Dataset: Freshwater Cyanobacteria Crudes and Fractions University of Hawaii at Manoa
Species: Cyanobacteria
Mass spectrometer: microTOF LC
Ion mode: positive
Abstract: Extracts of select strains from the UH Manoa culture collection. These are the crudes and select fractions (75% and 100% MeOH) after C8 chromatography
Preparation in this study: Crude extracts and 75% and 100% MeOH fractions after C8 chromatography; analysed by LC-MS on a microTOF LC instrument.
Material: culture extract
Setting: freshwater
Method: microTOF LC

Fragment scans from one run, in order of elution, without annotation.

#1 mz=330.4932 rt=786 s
mz 202.9524; i 15
mz 210.8742; i 10
mz 227.8877; i 23
mz 228.8957; i 13
mz 233.9088; i 12
mz 234.8554; i 11
mz 245.8951; i 37
mz 246.8868; i 15
mz 263.9057; i 100
mz 264.9088; i 17
mz 281.9178; i 12
mz 286.9326; i 14
mz 291.9097; i 12
mz 297.9939; i 10

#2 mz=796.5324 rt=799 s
mz 250.2511; i 100
mz 292.2639; i 38
mz 312.2904; i 18
mz 446.7834; i 19
mz 518.4932; i 31
mz 519.4993; i 32
mz 536.5156; i 50
mz 537.5068; i 40
mz 538.5102; i 71
mz 539.5235; i 36
mz 553.9285; i 19
mz 613.4801; i 24
mz 737.4723; i 18
mz 793.4825; i 32

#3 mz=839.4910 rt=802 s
mz 179.1149; i 40
mz 238.2574; i 44
mz 287.0051; i 57
mz 301.0497; i 43
mz 314.2733; i 54
mz 329.0229; i 38
mz 381.2182; i 39
mz 421.8112; i 39
mz 658.9109; i 46
mz 667.4802; i 42
mz 780.6374; i 39
mz 836.2363; i 51
mz 836.5323; i 46
mz 837.5334; i 100

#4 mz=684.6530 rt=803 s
mz 151.1121; i 20
mz 264.2711; i 62
mz 265.2600; i 19
mz 282.2850; i 100
mz 300.2864; i 30
mz 301.2931; i 21
mz 413.2795; i 23
mz 423.3444; i 18
mz 511.2741; i 21
mz 644.4737; i 26
mz 666.6398; i 79
mz 667.6498; i 57
mz 681.3763; i 48
mz 682.3837; i 26

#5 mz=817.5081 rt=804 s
mz 184.0766; i 59
mz 313.2884; i 26
mz 353.2612; i 24
mz 407.2627; i 22
mz 480.2091; i 23
mz 536.3664; i 21
mz 558.4934; i 22
mz 591.4964; i 100
mz 592.5085; i 52
mz 645.4707; i 22
mz 766.5070; i 25
mz 814.6252; i 84
mz 815.6569; i 34
mz 817.5015; i 51

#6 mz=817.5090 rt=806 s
mz 184.0751; i 50
mz 203.0069; i 32
mz 493.3306; i 31
mz 577.4495; i 31
mz 579.2749; i 61
mz 591.4968; i 100
mz 592.5007; i 88
mz 671.2569; i 37
mz 690.4513; i 32
mz 813.6575; i 37
mz 814.4803; i 50
mz 814.6353; i 74
mz 815.6208; i 41
mz 817.5101; i 67

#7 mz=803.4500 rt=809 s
mz 313.2730; i 14
mz 441.3091; i 11
mz 547.2039; i 11
mz 584.3717; i 10
mz 631.5449; i 12
mz 641.3898; i 12
mz 659.3589; i 17
mz 660.3689; i 16
mz 664.4604; i 10
mz 665.4560; i 19
mz 779.7115; i 9
mz 800.2847; i 12
mz 801.4247; i 10
mz 803.4482; i 100

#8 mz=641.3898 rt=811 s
mz 308.2594; i 7
mz 313.2776; i 11
mz 374.2309; i 10
mz 385.1785; i 7
mz 401.3666; i 7
mz 479.3434; i 7
mz 497.3158; i 8
mz 498.3124; i 16
mz 615.5027; i 8
mz 624.4761; i 14
mz 625.4781; i 13
mz 638.5565; i 10
mz 639.4016; i 29
mz 641.3917; i 100

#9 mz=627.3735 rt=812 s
mz 294.9317; i 2
mz 311.2919; i 4
mz 313.2779; i 5
mz 371.1273; i 5
mz 415.3199; i 3
mz 497.3044; i 26
mz 498.3036; i 4
mz 571.8345; i 3
mz 623.0380; i 4
mz 624.0261; i 3
mz 624.8211; i 2
mz 625.0540; i 3
mz 625.3414; i 3
mz 627.3745; i 100
